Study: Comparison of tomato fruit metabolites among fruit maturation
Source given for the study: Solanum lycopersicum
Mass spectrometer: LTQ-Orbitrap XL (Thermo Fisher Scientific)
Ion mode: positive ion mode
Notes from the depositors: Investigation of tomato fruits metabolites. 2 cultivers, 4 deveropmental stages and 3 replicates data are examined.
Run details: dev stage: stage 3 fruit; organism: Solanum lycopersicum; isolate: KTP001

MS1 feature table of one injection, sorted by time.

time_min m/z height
0.13 195.088 3.3e5
0.35 102.091 1.1e6
0.41 235.180 2.2e6
0.45 158.003 4.5e5
0.70 111.010 5.0e6
0.70 128.019 2.8e6
0.70 129.040 1.6e6
0.72 110.009 4.1e7
0.72 151.035 2.5e7
0.72 223.989 1.0e7
0.72 156.014 5.9e6
0.72 125.986 5.6e6
0.72 170.066 4.9e6
0.72 146.165 2.8e6
0.72 114.988 2.5e6
0.72 239.967 2.3e6
0.72 182.963 2.2e6
0.72 242.000 1.9e6
0.72 167.013 1.7e6
0.72 265.016 1.7e6
0.72 198.940 1.7e6
0.72 132.998 1.6e6
0.72 200.973 1.6e6
0.72 105.003 1.1e6
0.72 243.020 1.0e6
0.72 268.948 1.0e6
0.72 382.928 9.2e5
0.72 171.992 8.4e5
0.72 157.015 8.1e5
0.72 171.067 7.2e5
0.72 183.963 6.9e5
0.72 184.960 6.3e5
0.72 130.965 6.0e5
0.72 284.047 5.7e5
0.72 410.923 4.9e5
0.72 129.020 4.8e5
0.72 147.050 4.4e5
0.72 169.046 4.2e5
0.72 123.040 4.2e5
0.72 216.951 4.0e5
0.72 175.045 3.8e5
0.72 258.998 3.3e5
0.72 312.920 3.1e5
0.74 111.010 4.5e6
0.74 129.040 2.2e6
0.76 147.113 4.3e6
0.76 156.077 7.9e5
0.76 112.087 6.0e5
0.76 160.181 3.9e5
0.79 203.223 5.4e5
0.79 129.139 3.7e5
0.81 122.925 1.3e7
0.81 185.032 5.4e5
0.83 256.982 5.5e6
0.83 222.988 5.0e6
0.83 208.973 1.7e6
0.83 223.972 1.2e6
0.83 189.160 1.0e6
0.83 209.957 1.0e6
0.83 171.017 5.8e5
0.83 130.050 5.7e5
0.83 148.059 3.2e5
0.85 185.032 4.8e6
0.85 147.076 3.8e6
0.85 175.119 1.7e6
0.85 168.006 4.5e5
0.85 164.074 4.1e5
0.87 104.071 3.1e7
0.87 219.027 2.6e7
0.87 105.110 1.4e6
0.87 296.066 9.1e5
0.87 203.053 4.1e5
0.89 104.071 2.7e7
0.89 249.037 6.4e5
0.89 490.177 4.0e5
0.91 138.055 2.2e7
0.91 130.050 1.6e7
0.91 381.079 7.1e6
0.91 116.071 8.6e5
0.91 258.110 7.5e5
0.91 325.113 6.2e5
0.91 134.081 4.6e5
0.91 286.092 4.1e5
0.91 160.097 3.8e5
0.91 161.092 3.5e5
0.91 266.123 3.2e5
0.91 191.103 3.1e5
0.94 118.086 1.9e7
0.94 308.091 5.9e6
0.94 348.070 1.8e6
0.94 102.055 1.7e6
0.94 189.123 1.4e6
0.94 148.080 1.1e6
0.94 256.082 1.0e6
0.94 112.051 7.9e5
0.94 179.049 6.3e5
0.94 124.039 5.3e5
0.94 361.053 4.8e5
0.94 175.108 4.4e5
0.94 170.081 4.1e5
0.94 106.050 3.6e5
0.96 230.990 3.2e7
0.96 118.086 1.3e7
0.96 120.066 1.4e6
0.96 145.050 1.2e6
0.96 175.024 1.1e6
0.96 163.060 1.1e6
0.96 133.032 7.7e5
0.96 423.017 5.9e5
0.96 215.016 5.4e5
0.96 310.113 3.8e5
0.96 104.053 3.1e5
0.98 147.076 2.2e7
0.98 130.050 1.9e7
0.98 148.060 1.5e7
0.98 182.081 4.8e6
0.98 134.045 2.1e6
0.98 116.034 6.7e5
0.98 136.076 6.6e5
0.98 121.065 3.6e5
1.00 133.061 1.8e6
1.00 132.102 8.3e5
1.02 148.060 1.2e7
1.02 104.107 4.4e6
1.02 268.946 1.5e6
1.02 460.973 9.1e5
1.02 106.050 5.1e5
1.04 102.055 1.5e6
1.06 104.107 3.3e6
1.06 587.094 3.2e5
1.08 132.102 8.8e6
1.10 102.091 7.2e5
1.11 132.102 8.5e6
1.11 134.045 1.9e6
1.13 147.076 5.1e6
1.13 360.150 3.4e5
1.17 102.091 8.3e5
1.19 148.061 2.3e6
1.19 127.039 6.8e5
1.21 180.087 6.3e5
1.21 198.097 5.2e5
1.23 148.060 1.8e6
1.23 177.039 9.9e5
1.23 141.018 3.8e5
1.27 189.123 5.0e5
1.30 210.061 1.2e7
1.30 308.091 9.0e6
1.30 193.034 8.6e6
1.30 175.024 7.4e6
1.30 150.058 4.0e6
1.30 348.070 2.9e6
1.30 147.029 1.5e6
1.30 133.032 1.2e6
1.30 157.013 9.7e5
1.30 179.049 9.5e5
1.30 139.003 5.7e5
1.30 148.043 5.1e5
1.30 104.053 4.6e5
1.32 130.050 1.4e7
1.32 322.077 1.4e6
1.32 170.081 5.6e5
1.32 259.092 4.3e5
1.32 402.088 3.1e5
1.34 132.102 1.3e7
1.34 102.091 9.1e5
1.36 145.050 7.1e5
1.36 409.019 3.3e5
1.38 113.035 6.1e5
1.38 245.077 4.1e5
1.42 182.081 3.5e6
1.42 324.129 9.3e5
1.44 132.098 5.9e5
1.44 132.107 5.1e5
1.46 165.055 3.8e6
1.46 136.076 1.4e6
1.48 132.102 6.6e7
1.48 133.105 4.4e6
1.48 121.065 4.5e5
1.48 188.055 3.5e5
1.50 165.055 4.3e6
1.52 132.102 5.7e7
1.52 183.085 1.3e6
1.52 176.092 8.2e5
1.54 138.091 9.0e5
1.54 294.118 3.5e5
1.58 121.065 1.7e6
1.58 102.091 1.0e6
1.64 268.104 1.1e7
1.64 136.062 1.4e6
1.72 152.057 1.3e6
1.76 102.091 1.0e6
1.79 152.057 2.1e6
1.79 145.050 5.6e5
1.81 284.099 2.3e6
1.85 132.102 2.0e6
1.85 168.088 6.9e5
1.85 127.039 4.5e5
1.93 130.050 8.9e5
1.95 132.102 1.4e6
1.95 452.176 4.4e5
2.06 160.076 5.7e5
2.06 184.060 3.1e5
2.08 195.088 3.1e5
2.14 177.102 4.9e5
2.16 207.050 6.0e5
2.21 145.050 5.6e5
2.23 224.076 3.4e5
2.28 166.086 6.1e5
2.32 177.102 1.1e6
2.32 132.102 1.1e6
2.32 120.081 9.6e5
2.32 145.050 5.5e5
2.37 166.086 8.3e6
2.39 160.076 3.0e6
2.39 130.050 6.7e5
2.43 120.081 1.2e7
2.49 149.060 8.6e5
2.51 166.082 4.9e5
2.53 167.090 6.1e6
2.53 131.049 4.0e5
2.53 103.054 3.1e5
2.55 166.086 6.1e7
2.55 120.081 2.4e7
2.55 121.084 2.1e6
2.55 149.060 9.4e5
2.57 167.090 6.0e6
2.59 166.090 4.5e5
2.62 382.186 3.1e5
2.64 120.081 1.6e7
2.68 145.050 4.8e5
2.72 209.128 4.0e5
2.75 199.096 3.2e5
2.77 130.050 5.5e5
2.79 102.091 9.8e5
2.90 102.091 1.1e6
2.92 132.102 6.7e5
2.92 145.050 4.9e5
2.92 195.088 3.1e5
2.95 130.050 5.7e5
3.09 130.050 5.5e5
3.09 145.050 5.1e5
3.31 130.050 5.4e5
3.34 127.039 4.6e5
3.37 145.050 4.9e5
3.39 158.003 3.8e5
3.45 102.091 1.0e6
3.45 195.088 3.4e5
3.47 220.118 8.8e5
3.53 122.096 4.4e5
3.56 102.091 1.1e6
3.56 127.039 4.4e5
3.56 121.122 3.2e5
3.61 105.070 4.4e5
3.64 122.096 5.2e5
3.64 130.050 4.9e5
3.67 145.050 4.7e5
3.70 102.091 9.9e5
3.79 102.091 1.1e6
3.84 130.050 5.0e5
3.99 145.050 4.5e5
4.08 158.003 3.6e5
4.17 130.050 5.1e5
4.17 127.039 4.5e5
4.30 145.050 4.5e5
4.36 102.091 1.1e6
4.48 145.050 4.1e5
4.54 102.091 1.1e6
4.76 102.091 1.1e6
4.91 382.171 5.9e5
4.94 220.118 4.9e5
5.01 102.091 1.2e6
5.04 130.050 4.6e5
5.10 102.091 1.1e6
5.22 102.091 1.1e6
5.22 193.134 3.5e5
5.33 102.091 1.1e6
5.50 188.071 5.8e5
5.50 130.050 4.7e5
5.60 205.097 4.7e6
5.66 284.197 1.8e6
5.68 188.071 8.8e6
5.72 130.050 4.8e5
5.78 146.060 3.9e5
5.80 205.097 1.1e7
5.80 188.071 1.1e7
5.88 102.091 1.2e6
6.05 130.050 4.4e5
6.08 102.091 1.2e6
6.08 171.149 4.0e5
6.08 207.149 3.5e5
6.19 446.250 1.0e6
6.22 251.139 1.7e6
6.22 102.091 1.2e6
6.32 240.171 9.6e5
6.32 130.050 4.5e5
6.47 145.050 3.3e5
6.53 102.091 1.2e6
6.53 144.081 6.7e5
6.59 144.081 2.6e6
6.61 102.091 1.1e6
6.69 144.081 5.0e6
6.71 161.107 1.8e6
6.74 144.081 5.2e6
6.76 161.107 1.9e6
6.85 102.091 1.2e6
6.88 265.155 6.4e5
6.90 298.097 5.3e5
7.11 102.091 1.2e6
7.16 254.186 1.8e6
7.16 130.050 4.3e5
7.47 171.149 3.9e5
7.53 102.091 1.2e6
7.56 401.114 4.0e5
7.64 102.091 1.3e6
7.69 416.239 2.3e6
7.85 346.150 7.0e5
7.88 282.155 3.4e5
7.94 372.213 7.9e5
7.94 235.144 4.1e5
7.97 362.145 3.1e5
8.03 102.091 1.3e6
8.03 145.050 3.3e5
8.15 102.091 1.3e6
8.43 171.149 4.0e5
8.43 342.176 3.1e5
8.46 450.197 4.6e5
8.46 130.050 4.3e5
8.52 102.091 1.3e6
8.70 210.160 1.4e6
8.72 265.143 1.2e6
8.72 462.233 6.1e5
8.72 427.196 5.6e5
8.72 335.134 5.2e5
8.75 102.091 1.3e6
8.75 445.207 5.8e5
8.81 344.134 3.1e6
8.83 165.055 4.1e5
8.89 195.088 3.4e5
9.04 102.091 1.3e6
9.17 102.091 1.2e6
9.17 130.050 4.0e5
9.17 450.197 3.9e5
9.29 195.088 3.2e5
9.32 102.091 1.3e6
9.44 181.050 3.3e5
9.56 265.155 2.4e6
9.74 165.055 4.4e5
9.77 319.151 3.9e5
9.83 406.164 3.2e5
9.89 163.039 7.9e5
9.89 130.050 4.0e5
9.92 102.091 1.2e6
10.06 209.117 2.2e6
10.06 406.207 1.2e6
10.21 102.091 1.3e6
10.26 420.186 1.7e6
10.28 355.102 1.7e7
10.28 163.039 6.3e6
10.28 372.129 1.5e6
10.28 626.229 5.3e5
10.30 726.224 4.9e5
10.35 163.039 5.7e6
10.42 438.233 7.7e5
10.42 276.180 4.3e5
10.42 130.050 3.9e5
10.45 195.088 3.3e5
10.51 102.091 1.3e6
10.57 209.117 4.3e5
10.60 354.176 3.3e5
10.67 102.091 1.5e6
10.82 102.091 1.4e6
10.92 130.050 4.0e5
11.01 171.149 3.7e5
11.04 102.091 1.5e6
11.04 276.180 5.5e5
11.04 195.088 3.2e5
11.16 168.654 4.2e5
11.23 387.201 5.9e5
11.23 177.167 4.6e5
11.35 355.102 1.2e6
11.35 163.039 7.0e5
11.35 372.129 5.0e5
11.35 400.218 3.2e5
11.44 227.128 1.7e6
11.44 102.091 1.4e6
11.44 406.207 1.1e6
11.44 389.181 3.6e5
11.60 102.091 1.4e6
11.63 189.127 4.4e5
11.66 225.149 3.7e5
11.82 102.091 1.4e6
12.01 102.091 1.4e6
12.07 102.091 1.5e6
12.07 130.050 3.9e5
12.29 773.214 4.5e5
12.35 219.149 8.6e5
12.35 307.176 4.0e5
12.35 536.197 3.1e5
12.35 264.147 3.1e5
12.47 712.230 3.5e5
